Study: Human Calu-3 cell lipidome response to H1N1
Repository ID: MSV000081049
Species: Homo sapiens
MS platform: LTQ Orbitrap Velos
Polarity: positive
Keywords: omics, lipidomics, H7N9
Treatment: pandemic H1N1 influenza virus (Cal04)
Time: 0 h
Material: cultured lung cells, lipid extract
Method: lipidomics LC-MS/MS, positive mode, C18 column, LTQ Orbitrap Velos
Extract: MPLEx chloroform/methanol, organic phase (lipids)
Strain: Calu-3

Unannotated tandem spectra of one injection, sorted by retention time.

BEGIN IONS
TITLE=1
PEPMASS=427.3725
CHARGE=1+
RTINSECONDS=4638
269.173 100
287.141 26
409.284 19
128.958 13
410.289 9
315.194 8
367.126 6
369.145 5
185.103 4
110.989 3
368.100 2
381.311 2
418.820 2
297.220 2
141.143 2
END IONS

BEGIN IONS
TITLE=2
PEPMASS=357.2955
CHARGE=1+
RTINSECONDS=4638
115.037 100
287.003 32
332.931 15
296.919 12
285.006 12
109.100 11
224.976 11
205.962 10
339.222 9
339.259 9
314.925 8
263.013 8
286.887 8
333.935 8
266.998 7
133.050 6
239.841 6
123.078 6
END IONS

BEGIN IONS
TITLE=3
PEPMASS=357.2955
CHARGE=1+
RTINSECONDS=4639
245.147 100
339.346 64
340.192 30
357.292 22
297.248 21
115.046 19
133.067 17
113.124 13
283.292 10
315.021 8
265.137 7
299.205 7
321.243 6
225.156 6
311.141 6
285.219 5
269.233 4
340.989 4
END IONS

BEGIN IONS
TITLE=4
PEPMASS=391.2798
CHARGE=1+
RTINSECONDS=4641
279.123 100
148.947 89
113.034 27
261.013 27
166.948 20
373.183 8
331.188 5
374.091 2
END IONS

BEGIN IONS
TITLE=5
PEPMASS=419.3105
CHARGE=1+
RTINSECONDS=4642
149.021 100
419.309 24
135.079 21
360.835 14
361.167 7
401.259 7
266.985 7
123.115 7
95.085 7
117.069 6
207.967 6
109.100 6
401.388 5
275.972 5
401.209 5
205.961 5
137.130 5
196.922 4
END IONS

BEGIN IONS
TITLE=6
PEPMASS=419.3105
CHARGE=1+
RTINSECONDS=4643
275.073 100
127.057 47
293.139 33
401.303 31
402.209 15
148.954 14
359.046 10
361.199 8
363.214 4
383.412 4
273.879 3
410.895 3
265.284 3
375.218 3
289.250 3
287.341 2
135.081 2
313.290 2
END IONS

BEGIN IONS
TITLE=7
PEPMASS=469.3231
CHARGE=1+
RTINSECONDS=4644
451.280 100
409.128 79
452.293 59
410.110 42
329.218 31
411.179 19
427.268 16
395.306 16
433.270 15
381.319 12
359.030 11
438.747 11
439.462 11
341.285 10
426.206 9
325.124 9
397.241 8
383.251 8
END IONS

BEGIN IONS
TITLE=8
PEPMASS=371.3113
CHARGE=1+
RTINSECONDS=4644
195.033 100
111.043 78
129.053 49
116.966 48
101.058 47
285.006 34
268.260 24
133.084 13
266.995 13
106.085 11
285.904 9
109.099 9
95.084 8
207.967 8
147.063 7
149.131 7
355.068 7
268.947 6
END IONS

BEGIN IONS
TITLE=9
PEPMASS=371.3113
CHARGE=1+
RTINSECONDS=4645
259.111 100
355.055 55
241.158 30
146.976 22
128.940 21
353.250 17
268.293 7
354.193 6
329.137 6
311.112 5
314.101 5
313.121 4
111.057 3
335.307 3
362.069 3
271.084 2
362.761 2
END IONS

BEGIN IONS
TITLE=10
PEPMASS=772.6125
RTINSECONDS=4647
184.065 100
755.584 30
754.555 13
729.800 10
764.108 9
504.443 8
315.247 6
685.242 5
584.563 5
769.063 5
568.207 5
526.388 5
738.619 5
572.441 4
649.289 4
744.204 3
712.385 3
677.755 3
END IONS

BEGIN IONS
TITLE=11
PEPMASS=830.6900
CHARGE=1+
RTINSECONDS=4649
183.995 100
812.870 9
566.380 2
772.696 2
813.737 2
END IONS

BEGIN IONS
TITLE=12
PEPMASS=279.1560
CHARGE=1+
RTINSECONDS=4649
149.021 100
219.037 55
201.044 41
205.970 23
95.084 23
109.100 22
123.115 21
218.905 20
261.159 19
207.972 18
222.975 18
121.099 18
130.084 16
135.115 15
123.079 15
261.200 14
159.115 14
137.094 14
END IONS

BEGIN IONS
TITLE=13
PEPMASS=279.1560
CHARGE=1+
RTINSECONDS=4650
261.201 100
205.056 90
243.259 55
149.072 34
219.105 33
167.044 29
221.008 16
209.183 13
235.198 11
262.153 11
181.087 9
236.184 9
159.121 9
165.199 8
147.006 8
233.117 7
215.051 7
218.109 7
END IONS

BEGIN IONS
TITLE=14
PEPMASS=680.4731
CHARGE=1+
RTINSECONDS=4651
662.504 100
663.515 75
624.479 50
620.278 26
603.488 21
622.028 20
622.889 18
672.110 13
621.303 13
634.692 13
592.672 8
619.189 8
567.656 8
645.405 8
644.754 7
480.365 7
602.513 7
550.693 7
END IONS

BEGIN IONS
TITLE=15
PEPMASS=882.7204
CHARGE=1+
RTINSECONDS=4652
184.059 100
823.684 48
864.687 37
797.663 29
770.784 27
822.683 25
840.831 23
850.861 22
824.761 21
865.514 20
846.800 19
723.954 17
581.260 15
616.606 14
697.285 12
852.115 11
626.644 11
848.075 9
END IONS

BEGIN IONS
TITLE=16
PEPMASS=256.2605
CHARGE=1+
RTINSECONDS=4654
238.121 100
196.241 36
239.075 36
210.112 20
214.097 20
178.177 13
221.175 11
220.219 10
82.041 10
154.093 6
124.070 6
184.148 6
218.223 5
141.118 5
211.072 5
144.045 4
195.174 4
135.009 4
END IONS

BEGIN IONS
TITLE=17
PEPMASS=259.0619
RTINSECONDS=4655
241.130 100
199.100 55
242.124 52
217.073 24
175.049 20
214.065 18
215.148 11
171.063 11
181.155 10
216.092 9
202.096 9
156.924 8
185.217 8
149.093 8
190.097 8
165.021 8
231.089 8
196.059 7
END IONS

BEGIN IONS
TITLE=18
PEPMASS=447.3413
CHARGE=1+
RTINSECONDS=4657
289.102 100
141.095 62
307.176 25
429.368 12
99.139 10
389.326 5
387.135 4
149.002 4
430.386 3
402.752 2
END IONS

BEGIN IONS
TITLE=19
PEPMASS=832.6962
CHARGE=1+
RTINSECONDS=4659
184.051 100
814.698 32
354.990 17
774.605 14
691.729 13
185.064 12
649.854 12
773.267 12
815.608 11
817.004 10
771.897 9
796.770 9
576.825 7
617.611 7
788.988 6
730.389 6
674.652 5
604.205 5
END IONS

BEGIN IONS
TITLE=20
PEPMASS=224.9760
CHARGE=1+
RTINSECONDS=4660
207.159 100
182.138 37
179.093 27
197.096 15
164.143 10
183.952 5
84.114 4
165.007 4
168.182 4
153.130 3
104.966 3
121.164 3
END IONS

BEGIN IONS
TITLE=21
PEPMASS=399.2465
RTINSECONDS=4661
199.070 100
299.157 34
314.897 27
111.042 15
315.898 15
143.008 14
129.053 11
101.095 9
101.058 7
399.242 6
98.983 5
312.882 5
381.310 4
243.096 3
124.998 3
313.883 2
296.289 2
255.191 2
END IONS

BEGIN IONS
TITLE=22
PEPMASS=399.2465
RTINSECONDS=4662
299.119 100
199.091 14
381.313 12
255.189 11
339.071 5
382.364 3
129.002 2
END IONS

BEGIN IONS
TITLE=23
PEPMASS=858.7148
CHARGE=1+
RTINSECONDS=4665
183.969 100
841.558 46
840.741 31
185.075 26
798.563 10
186.029 10
812.824 8
827.394 7
822.520 7
814.877 6
601.671 5
717.865 5
800.825 4
823.919 4
532.356 3
417.845 3
420.332 3
832.280 3
END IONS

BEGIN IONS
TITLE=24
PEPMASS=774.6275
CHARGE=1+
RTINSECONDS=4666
184.004 100
756.698 12
714.395 6
747.135 5
731.596 5
757.914 5
760.405 4
510.413 4
185.095 4
512.881 4
679.969 3
511.163 3
744.768 2
700.629 2
651.605 2
538.605 2
END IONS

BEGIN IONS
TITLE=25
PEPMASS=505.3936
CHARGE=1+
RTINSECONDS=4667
487.448 100
488.349 69
496.826 58
445.173 49
447.282 44
446.110 27
469.564 15
459.678 14
470.415 11
411.447 9
431.364 9
417.463 8
427.510 7
467.378 7
503.360 7
448.497 6
351.413 6
355.313 6
END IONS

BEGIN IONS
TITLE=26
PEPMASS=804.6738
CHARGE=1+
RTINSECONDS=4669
183.976 100
787.538 12
786.632 12
744.478 10
591.436 9
185.041 7
663.697 6
792.989 5
745.320 4
383.345 3
761.725 3
186.012 3
658.598 3
477.284 3
474.377 3
762.585 3
674.816 2
353.146 2
END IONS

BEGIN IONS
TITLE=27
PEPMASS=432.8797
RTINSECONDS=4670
320.919 100
322.911 87
415.294 15
210.919 12
319.013 11
208.949 8
414.422 3
375.314 3
416.235 2
END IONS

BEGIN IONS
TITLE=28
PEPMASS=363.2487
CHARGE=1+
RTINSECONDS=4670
305.037 100
242.942 85
262.991 83
220.944 68
266.999 63
149.021 41
251.043 19
264.996 17
222.973 16
224.976 14
302.974 14
307.103 13
223.976 10
181.021 8
139.996 8
266.000 8
149.130 8
207.964 7
END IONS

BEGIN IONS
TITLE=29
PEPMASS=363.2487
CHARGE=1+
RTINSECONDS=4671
247.092 100
302.928 66
345.198 52
304.984 45
99.045 39
148.912 32
265.155 25
303.970 14
346.186 12
317.041 11
195.120 11
327.275 10
319.267 8
321.075 8
320.109 8
246.186 6
335.248 6
250.970 5
END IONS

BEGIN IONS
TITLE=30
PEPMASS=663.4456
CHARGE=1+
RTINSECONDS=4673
495.259 100
551.320 69
607.382 18
439.197 14
END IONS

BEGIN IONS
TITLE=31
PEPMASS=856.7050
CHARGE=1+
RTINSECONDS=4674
183.964 100
838.424 7
839.375 6
673.731 5
592.402 2
796.543 2
END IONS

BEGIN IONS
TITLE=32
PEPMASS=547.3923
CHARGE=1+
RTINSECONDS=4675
305.065 100
435.251 67
530.367 41
323.145 18
529.425 18
487.324 10
538.733 8
489.382 7
417.184 7
503.283 3
511.360 3
504.564 3
524.972 3
528.652 2
263.109 2
265.217 2
END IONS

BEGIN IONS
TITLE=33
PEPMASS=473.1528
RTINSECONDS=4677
417.213 100
195.033 94
237.080 65
361.151 34
116.966 12
320.963 8
103.074 7
217.039 6
205.965 4
222.963 4
305.089 4
414.883 4
363.011 3
417.695 3
134.979 3
180.961 3
349.992 3
207.964 2
END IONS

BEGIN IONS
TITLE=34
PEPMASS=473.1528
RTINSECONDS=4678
417.238 100
237.060 94
455.127 50
456.357 26
437.104 13
413.302 13
412.669 12
415.091 10
464.425 7
414.244 6
456.995 5
385.105 5
443.400 5
195.086 5
377.297 4
417.928 4
281.173 4
329.246 4
END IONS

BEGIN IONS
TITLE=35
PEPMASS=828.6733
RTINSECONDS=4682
183.999 100
810.900 44
769.858 30
811.734 24
572.749 10
754.779 7
588.529 7
819.462 7
766.535 6
771.052 5
768.690 5
781.157 5
772.888 4
784.660 4
745.047 4
641.364 4
782.811 4
524.891 3
END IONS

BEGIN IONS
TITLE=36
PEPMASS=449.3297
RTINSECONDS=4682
431.350 100
391.042 88
389.196 48
432.372 38
291.215 27
290.197 20
179.092 20
365.283 13
390.414 12
405.199 12
393.316 11
192.959 11
391.947 10
142.153 9
414.282 9
397.263 8
371.435 7
333.281 7
END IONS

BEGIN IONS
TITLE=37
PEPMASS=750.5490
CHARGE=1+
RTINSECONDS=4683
184.071 100
400.991 32
185.074 18
399.991 14
398.990 12
387.286 7
186.075 6
316.899 4
314.897 3
124.998 2
END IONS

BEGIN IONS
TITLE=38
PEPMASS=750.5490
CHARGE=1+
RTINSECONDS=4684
732.642 100
692.132 88
692.987 61
364.201 50
184.063 38
390.318 37
733.632 35
690.661 27
731.706 22
387.287 21
715.501 17
707.615 15
721.169 14
689.902 13
507.322 12
590.041 11
361.414 10
741.406 9
END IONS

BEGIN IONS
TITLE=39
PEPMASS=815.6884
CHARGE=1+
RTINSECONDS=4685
183.984 100
797.630 89
798.559 41
757.072 28
559.354 18
657.161 17
474.310 13
771.420 13
799.261 10
796.783 10
713.403 8
755.507 8
779.472 8
786.041 8
805.974 7
800.888 7
685.609 7
606.291 6
END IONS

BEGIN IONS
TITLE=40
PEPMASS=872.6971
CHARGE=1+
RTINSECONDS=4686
855.588 100
184.078 71
599.744 28
812.624 25
854.315 21
813.616 13
814.521 13
687.819 13
842.749 12
836.388 11
794.776 10
573.547 7
689.979 7
863.767 7
856.461 7
795.890 6
840.560 6
837.873 6
END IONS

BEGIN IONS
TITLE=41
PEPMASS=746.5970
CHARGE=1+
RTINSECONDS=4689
183.985 100
605.556 34
547.357 17
728.847 17
729.716 15
727.894 10
687.958 4
703.513 4
686.652 4
711.517 3
710.486 3
659.466 2
704.559 2
END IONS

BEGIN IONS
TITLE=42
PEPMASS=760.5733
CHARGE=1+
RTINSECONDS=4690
184.002 100
742.426 15
743.510 13
505.127 8
702.030 7
281.051 6
547.396 6
700.949 6
702.963 4
503.385 4
504.261 3
700.296 3
283.145 3
619.728 3
282.002 3
431.361 3
723.195 2
675.031 2
END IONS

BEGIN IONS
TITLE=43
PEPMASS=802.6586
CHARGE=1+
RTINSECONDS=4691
183.966 100
742.437 8
784.542 5
510.418 5
785.382 5
546.426 4
495.460 4
708.442 4
666.128 3
560.618 3
744.702 3
712.883 3
482.351 3
620.132 3
678.240 3
199.163 2
405.287 2
743.380 2
END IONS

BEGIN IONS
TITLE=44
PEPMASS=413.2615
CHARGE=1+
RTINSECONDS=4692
301.145 100
395.225 82
353.051 53
355.142 43
255.228 36
396.279 35
269.282 34
354.437 18
287.256 14
394.291 14
325.266 9
273.310 9
371.263 8
313.201 8
369.273 7
367.064 7
370.352 6
377.211 6
END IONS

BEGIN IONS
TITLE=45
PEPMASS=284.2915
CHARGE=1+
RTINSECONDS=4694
266.260 100
267.271 70
256.127 34
248.198 24
226.036 22
237.953 20
227.094 18
240.145 15
182.194 11
238.788 11
193.136 10
122.120 9
167.094 8
256.998 7
228.027 7
183.197 7
214.198 7
244.210 6
END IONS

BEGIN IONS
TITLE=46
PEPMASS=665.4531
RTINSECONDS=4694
553.327 100
497.265 66
609.389 64
552.323 48
496.262 47
548.860 21
665.459 16
133.085 10
608.382 9
566.870 9
495.258 7
551.318 5
278.213 5
311.289 4
648.538 3
440.193 3
560.978 3
266.985 3
END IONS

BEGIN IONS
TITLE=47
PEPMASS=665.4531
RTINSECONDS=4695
609.415 100
608.455 21
606.990 15
647.451 14
553.392 13
648.503 7
552.363 5
605.246 3
610.554 3
591.328 2
619.324 2
END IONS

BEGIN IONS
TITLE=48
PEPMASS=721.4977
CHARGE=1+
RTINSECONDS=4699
184.018 100
703.547 47
661.384 41
704.499 34
663.285 31
702.762 29
593.520 13
633.093 10
595.408 9
658.033 9
185.032 9
636.169 8
663.933 8
685.618 7
676.478 7
533.541 7
537.732 7
662.337 6
END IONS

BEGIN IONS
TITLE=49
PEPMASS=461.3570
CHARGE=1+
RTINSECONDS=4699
222.973 100
149.021 45
223.974 28
179.025 23
459.179 21
224.976 20
137.999 19
403.224 12
161.999 9
97.100 8
95.084 7
109.099 7
123.114 6
207.967 6
111.115 5
205.968 5
100.111 4
218.222 4
END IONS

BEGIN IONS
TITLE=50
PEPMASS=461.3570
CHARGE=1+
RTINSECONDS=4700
403.314 100
443.272 94
289.253 63
303.174 47
401.080 43
155.119 37
444.232 35
141.133 30
307.153 26
419.403 20
459.235 18
387.381 17
99.138 15
384.242 11
415.049 11
377.236 10
329.366 10
405.318 10
END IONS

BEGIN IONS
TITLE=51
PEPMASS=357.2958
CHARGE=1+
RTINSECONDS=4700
115.037 100
287.002 35
224.977 23
95.085 15
109.100 13
205.962 13
116.966 12
274.965 10
207.966 10
145.099 9
272.910 8
315.009 8
123.115 8
332.931 8
339.263 8
300.198 7
223.971 7
195.020 7
END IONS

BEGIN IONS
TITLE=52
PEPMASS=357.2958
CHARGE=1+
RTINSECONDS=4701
245.235 100
339.348 52
115.038 35
340.278 25
297.046 20
321.188 19
133.138 16
227.236 16
113.147 9
283.244 9
315.236 9
299.200 8
257.127 7
175.223 6
313.330 5
311.169 4
315.992 4
235.898 4
END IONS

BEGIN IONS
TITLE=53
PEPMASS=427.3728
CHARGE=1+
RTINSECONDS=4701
111.043 100
129.053 66
101.058 59
185.114 14
312.919 7
300.950 7
269.206 6
147.063 6
203.125 5
139.110 5
234.111 4
121.026 4
95.084 4
324.323 4
409.274 4
109.099 4
115.038 3
387.401 3
END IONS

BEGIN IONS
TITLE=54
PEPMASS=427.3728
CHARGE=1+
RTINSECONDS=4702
269.183 100
287.204 26
129.063 15
409.306 14
315.313 10
410.184 9
367.074 9
185.108 4
369.233 4
297.327 3
111.088 3
381.465 2
418.661 2
END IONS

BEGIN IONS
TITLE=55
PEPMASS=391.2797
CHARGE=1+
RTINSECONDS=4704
279.119 100
148.949 89
113.070 28
261.052 25
166.951 19
373.303 6
331.055 4
278.146 2
END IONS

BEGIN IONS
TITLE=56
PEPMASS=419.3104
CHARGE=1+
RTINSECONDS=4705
149.021 100
360.833 26
135.079 24
361.168 9
117.068 8
318.959 6
359.037 6
316.940 6
121.099 6
97.100 6
123.080 5
401.254 5
109.100 5
206.970 5
123.115 5
275.967 5
222.976 5
346.870 5
END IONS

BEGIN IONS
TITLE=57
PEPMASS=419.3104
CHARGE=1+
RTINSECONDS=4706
275.034 100
127.163 43
293.138 40
401.272 22
359.199 17
402.173 13
149.015 11
361.125 6
360.038 5
377.306 5
383.337 4
378.249 3
375.178 3
410.825 3
373.196 3
289.117 3
261.110 2
363.269 2
END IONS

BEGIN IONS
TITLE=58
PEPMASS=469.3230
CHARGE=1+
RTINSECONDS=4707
469.328 100
409.228 18
451.296 14
452.305 12
329.222 6
425.129 3
359.014 3
433.486 2
411.273 2
367.342 2
410.200 2
384.244 2
395.252 1
426.346 1
427.379 1
424.278 1
338.283 1
386.302 1
END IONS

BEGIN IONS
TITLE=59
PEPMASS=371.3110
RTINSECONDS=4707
195.033 100
111.043 81
129.053 62
101.059 39
116.966 32
285.006 29
285.903 19
133.084 17
371.316 16
268.259 15
355.066 14
106.085 11
147.063 8
328.899 8
95.084 8
266.997 7
268.948 7
303.911 6
END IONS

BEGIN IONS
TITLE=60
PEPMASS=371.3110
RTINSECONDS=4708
259.154 100
355.091 57
241.096 29
147.016 23
129.001 20
353.301 16
310.937 10
354.436 9
268.248 4
329.190 4
283.220 3
111.104 3
314.057 3
177.196 2
325.325 2
335.208 2
END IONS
